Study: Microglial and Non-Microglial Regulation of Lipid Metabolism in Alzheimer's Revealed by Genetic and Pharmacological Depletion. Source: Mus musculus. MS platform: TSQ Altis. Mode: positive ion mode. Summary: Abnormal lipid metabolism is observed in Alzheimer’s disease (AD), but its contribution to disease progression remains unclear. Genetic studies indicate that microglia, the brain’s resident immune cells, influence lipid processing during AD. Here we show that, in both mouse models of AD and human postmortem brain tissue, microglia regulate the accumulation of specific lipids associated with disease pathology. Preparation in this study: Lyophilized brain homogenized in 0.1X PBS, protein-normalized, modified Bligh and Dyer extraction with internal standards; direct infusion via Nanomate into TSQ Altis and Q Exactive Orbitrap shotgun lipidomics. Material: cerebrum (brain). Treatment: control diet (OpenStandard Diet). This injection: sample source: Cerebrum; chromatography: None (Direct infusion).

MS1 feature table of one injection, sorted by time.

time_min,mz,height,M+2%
1.42,973.9,2.4e5,-
1.42,677.6,2.3e5,-
1.42,960.7,2.3e5,-
1.42,628.4,1.7e5,-
1.43,705.6,3.7e5,-
1.43,876.7,2.9e5,-
1.43,990.5,2.9e5,-
1.43,909.9,2.4e5,-
1.43,928.5,2.3e5,-
1.43,685.5,1.9e5,-
1.44,645.3,3.1e5,-
1.44,713.5,3.1e5,-
1.44,690.4,2.8e5,-
1.44,965.0,2.4e5,-
1.44,955.9,2.2e5,-
1.44,952.8,2.1e5,-
1.44,651.9,2.0e5,-
1.44,686.3,1.8e5,-
1.44,619.5,1.7e5,-
1.44,657.3,1.7e5,-
1.44,626.1,1.4e5,-
1.46,826.0,3.0e5,-
1.46,916.7,2.7e5,-
1.46,974.5,2.5e5,-
1.46,624.2,2.2e5,-
1.46,975.9,2.2e5,-
1.46,641.3,2.0e5,-
1.46,983.3,1.8e5,-
1.46,607.4,1.5e5,-
1.46,612.1,1.3e5,-
1.47,718.2,3.2e5,-
1.47,859.6,3.2e5,-
1.47,924.7,2.7e5,-
1.47,863.4,2.7e5,-
1.47,921.5,2.7e5,-
1.47,976.6,2.6e5,-
1.47,968.4,2.4e5,-
1.47,972.4,2.3e5,-
1.47,609.5,1.8e5,-
1.48,733.6,4.5e5,-
1.48,824.1,3.8e5,-
1.48,930.7,2.9e5,-
1.48,989.1,2.5e5,-
1.48,951.2,2.2e5,-
1.48,957.3,2.0e5,-
1.48,639.3,1.7e5,-
1.48,678.8,1.5e5,-
1.50,730.6,6.9e5,-
1.50,828.2,5.1e5,-
1.50,887.7,2.6e5,-
1.50,889.3,2.6e5,-
1.50,923.2,2.3e5,-
1.50,716.9,2.2e5,-
1.50,665.5,1.4e5,-
1.51,869.8,3.2e5,-
1.51,719.2,3.1e5,-
1.51,667.4,2.9e5,-
1.51,868.6,2.7e5,-
1.51,966.6,2.3e5,-
1.51,928.2,2.1e5,-
1.51,942.3,2.1e5,-
1.51,659.6,1.8e5,-
1.51,614.9,1.5e5,-
1.51,640.4,1.5e5,-
1.52,894.2,2.3e5,-
1.52,901.3,2.2e5,-
1.52,926.9,2.1e5,-
1.54,750.8,7.9e5,-
1.54,862.1,3.9e5,-
1.54,870.6,3.3e5,-
1.54,863.7,3.3e5,-
1.54,865.9,3.2e5,-
1.54,879.6,2.8e5,-
1.54,929.0,2.5e5,-
1.54,953.9,2.4e5,-
1.54,635.2,2.2e5,-
1.54,662.1,1.6e5,-
1.54,619.1,1.6e5,-
1.55,844.4,4.3e5,-
1.55,707.5,4.0e5,-
1.55,885.7,3.4e5,-
1.55,858.3,3.0e5,-
1.55,891.8,2.9e5,-
1.55,717.3,2.8e5,-
1.55,986.0,2.5e5,-
1.55,996.2,2.5e5,-
1.55,918.3,2.3e5,-
1.55,916.3,2.2e5,-
1.55,602.4,2.0e5,-
1.55,616.7,1.3e5,-
1.56,962.7,2.8e5,-
1.56,988.7,2.3e5,-
1.56,936.2,2.2e5,-
1.56,935.0,2.1e5,-
1.58,853.6,3.8e5,-
1.58,913.3,3.3e5,-
1.58,882.6,2.9e5,-
1.58,902.4,2.7e5,-
1.58,922.0,2.6e5,-
1.58,966.3,2.3e5,-
